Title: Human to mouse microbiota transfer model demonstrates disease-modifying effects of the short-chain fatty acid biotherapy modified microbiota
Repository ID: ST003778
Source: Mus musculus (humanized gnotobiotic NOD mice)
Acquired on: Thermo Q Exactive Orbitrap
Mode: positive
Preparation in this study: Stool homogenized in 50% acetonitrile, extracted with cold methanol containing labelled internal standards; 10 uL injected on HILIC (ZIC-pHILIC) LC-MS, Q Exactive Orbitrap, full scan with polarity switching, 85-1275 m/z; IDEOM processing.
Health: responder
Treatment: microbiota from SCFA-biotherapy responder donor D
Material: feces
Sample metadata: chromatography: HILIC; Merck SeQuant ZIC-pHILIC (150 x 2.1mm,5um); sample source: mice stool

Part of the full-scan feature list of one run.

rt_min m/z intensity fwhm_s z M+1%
8.45 152.035 1.6e6 12 - -
8.47 401.116 3.9e6 13 1 16
8.47 324.158 3.3e6 67 - -
8.47 226.083 1.9e6 29 - -
8.47 238.083 1.6e6 19 - -
8.47 169.061 1.4e6 17 - -
8.47 256.065 9.7e5 41 - -
8.48 184.097 3.0e6 23 - -
8.48 298.148 2.3e6 33 - -
8.48 154.087 1.3e6 15 - -
8.48 266.125 1.1e6 10 - -
8.50 152.071 3.6e6 17 - -
8.50 292.118 2.2e6 15 - -
8.50 373.173 1.3e6 23 - -
8.50 319.150 1.1e6 20 - -
8.51 289.140 1.7e6 24 - -
8.51 342.171 1.7e6 22 - -
8.51 332.170 1.2e6 35 - -
8.51 310.090 1.2e6 20 - -
8.53 388.160 1.4e6 42 - -
8.53 308.161 1.0e6 12 - -
8.53 304.099 1.0e6 22 - -
8.54 194.082 4.4e6 45 - -
8.54 286.105 2.8e6 21 - -
8.54 376.195 1.7e6 18 - -
8.54 367.151 1.1e6 38 - -
8.54 252.098 1.1e6 45 - -
8.56 268.129 2.4e6 18 - -
8.56 347.194 1.3e6 35 - -
8.56 166.050 1.2e6 18 - -
8.57 237.124 1.7e6 36 - -
8.57 293.064 1.2e6 24 - -
8.57 366.156 9.9e5 12 - -
8.59 250.094 3.7e6 17 - -
8.59 373.281 1.5e6 36 - -
8.59 381.166 1.3e6 35 - -
8.60 246.145 4.8e6 45 - -
8.60 98.060 2.6e6 5 - -
8.60 232.108 1.6e6 18 - -
8.60 335.124 1.2e6 44 - -
8.60 341.135 1.1e6 13 - -
8.60 284.162 9.9e5 12 - -
8.62 170.093 2.9e6 17 - -
8.62 397.173 1.0e6 27 - -
8.63 289.118 1.6e6 18 - -
8.63 305.125 1.4e6 24 - -
8.63 330.155 1.1e6 56 - -
8.65 328.137 3.6e6 44 - -
8.65 231.106 3.1e6 18 - -
8.65 301.139 1.9e6 56 - -
8.65 322.213 1.6e6 62 - -
8.65 338.184 1.5e6 13 - -
8.65 318.155 9.9e5 32 - -
8.66 180.075 1.3e6 13 - -
8.66 218.049 1.1e6 11 - -
8.66 380.181 1.0e6 37 - -
8.66 465.190 9.6e5 13 - -
8.68 327.171 1.8e6 17 - -
8.68 296.150 1.0e6 41 - -
8.68 247.110 9.7e5 23 - -
8.69 280.155 1.0e6 20 - -
8.69 266.139 1.0e6 76 - -
8.71 214.119 4.5e6 23 - -
8.71 98.060 4.3e6 11 - -
8.71 158.093 4.3e6 14 - -
8.71 164.092 3.4e6 15 - -
8.71 314.093 2.0e6 14 - -
8.71 238.129 9.8e5 25 - -
8.71 359.161 9.8e5 36 - -
8.72 272.125 4.2e6 28 - -
8.72 284.149 3.7e6 56 - -
8.72 289.093 3.0e6 29 - -
8.72 197.065 2.8e6 11 - -
8.72 324.129 2.6e6 19 - -
8.72 184.061 2.3e6 17 - -
8.72 287.161 1.4e6 87 - -
8.72 249.117 1.3e6 25 - -
8.74 202.108 4.3e6 84 - -
8.74 287.144 2.6e6 33 - -
8.74 360.165 2.2e6 53 - -
8.74 188.038 1.9e6 16 - -
8.74 216.098 1.8e6 17 - -
8.74 382.114 1.7e6 25 - -
8.74 334.150 1.2e6 50 - -
8.74 103.050 1.2e6 13 - -
8.74 197.129 1.1e6 19 - -
8.74 118.087 1.0e6 58 - -
8.75 220.082 2.0e6 15 - -
8.75 251.139 1.4e6 14 - -
8.75 352.161 1.0e6 24 - -
8.77 313.153 1.9e6 16 - -
8.77 302.123 1.7e6 36 - -
8.77 196.108 1.3e6 15 - -
8.77 308.122 9.9e5 20 - -
8.78 278.125 2.7e6 62 - -
8.78 300.105 2.5e6 21 - -
8.80 280.129 2.6e6 18 - -
8.80 317.136 1.1e6 68 - -
8.81 450.161 4.5e6 17 1 25
8.81 225.124 4.0e6 20 - -
8.81 448.220 3.7e6 15 - -
8.81 435.236 1.4e6 18 - -
8.81 277.119 1.3e6 33 - -
8.83 229.098 4.2e6 18 - -
8.83 316.138 1.8e6 53 - -
8.83 216.070 1.4e6 16 - -
8.83 344.199 1.1e6 20 - -
8.85 343.151 2.1e6 22 - -
8.85 455.117 1.9e6 15 - -
8.85 204.044 1.8e6 16 - -
8.85 281.077 1.5e6 30 - -
8.85 360.129 1.3e6 23 - -
8.85 126.092 1.2e6 25 - -
8.86 244.099 2.2e6 16 - -
8.86 224.113 2.0e6 19 - -
8.86 210.097 1.8e6 11 - -
8.86 362.181 1.2e6 26 - -
8.89 167.046 3.2e6 19 - -
8.89 224.129 2.2e6 20 - -
8.89 432.198 1.5e6 26 - -
8.89 357.166 1.5e6 46 - -
8.89 465.272 9.9e5 16 - -
8.89 259.080 9.6e5 40 - -
8.91 214.072 2.0e6 16 - -
8.91 407.193 1.6e6 29 - -
8.91 400.159 1.5e6 32 - -
8.91 266.125 9.9e5 29 - -
8.92 215.139 4.9e6 33 1 12
8.92 223.120 3.9e6 16 - -
8.92 187.108 2.1e6 50 - -
8.92 331.130 1.3e6 69 - -
8.94 227.140 5.0e6 23 - -
8.94 204.087 3.6e6 18 - -
8.94 238.094 1.6e6 22 - -
8.94 136.076 1.2e6 18 - -
8.94 859.194 1.1e6 16 - -
8.94 252.144 9.8e5 36 - -
8.95 349.161 4.2e6 50 - -
8.95 208.097 3.8e6 21 - -
8.95 304.139 3.1e6 24 - -
8.95 313.090 1.7e6 17 - -
8.95 358.148 1.1e6 12 - -
8.97 284.125 4.5e6 48 1 14
8.97 176.129 4.1e6 34 - -
8.97 185.093 3.4e6 22 - -
8.97 260.092 3.0e6 20 - -
8.97 197.103 2.4e6 16 - -
8.97 330.118 1.4e6 36 - -
8.97 171.095 1.4e6 15 - -
8.98 294.098 1.3e6 27 - -
8.98 156.077 1.2e6 26 - -
8.98 367.163 1.1e6 14 - -
9.00 292.191 1.7e6 15 - -
9.00 279.096 1.5e6 20 - -
9.01 300.121 3.4e6 16 - -
9.03 234.077 3.3e6 29 - -
9.03 231.114 3.0e6 16 - -
9.03 216.124 2.9e6 57 - -
9.03 255.146 1.4e6 24 - -
9.03 255.098 1.4e6 38 - -
9.03 333.145 1.0e6 70 - -
9.04 357.183 2.3e6 18 - -
9.04 341.148 1.1e6 31 - -
9.04 161.092 9.7e5 15 - -
9.06 99.055 2.0e6 12 - -
9.06 382.209 1.4e6 14 - -
9.06 406.156 1.1e6 12 - -
9.07 126.066 2.4e6 19 - -
9.07 316.116 1.1e6 16 - -
9.07 211.072 1.1e6 20 - -
9.07 342.118 1.0e6 25 - -
9.09 234.134 4.5e6 36 - -
9.09 296.162 2.0e6 20 - -
9.09 383.182 1.5e6 72 - -
9.09 281.125 1.2e6 23 - -
9.10 210.088 4.4e6 18 - -
9.10 117.055 4.3e6 33 - -
9.10 332.160 3.9e6 17 1 33
9.10 328.155 1.4e6 10 - -
9.10 358.163 1.3e6 25 - -
9.10 385.178 1.3e6 29 - -
9.10 282.155 9.9e5 12 - -
9.12 312.144 1.8e6 39 - -
9.12 240.135 1.1e6 36 - -
9.12 370.150 1.0e6 7 - -
9.12 477.235 1.0e6 8 - -
9.13 246.087 4.6e6 18 - -
9.13 349.140 1.9e6 20 - -
9.13 354.202 1.9e6 29 - -
9.13 185.081 1.2e6 38 - -
9.13 188.129 1.1e6 42 - -
9.15 168.102 1.2e6 16 - -
9.16 263.124 2.2e6 31 - -
9.16 201.088 1.8e6 29 - -
9.16 253.155 1.4e6 23 - -
9.16 285.108 1.0e6 42 - -
9.18 274.129 4.6e6 78 - -
9.18 250.129 4.3e6 23 - -
9.18 617.191 3.4e6 37 - -
9.18 146.060 2.0e6 15 - -
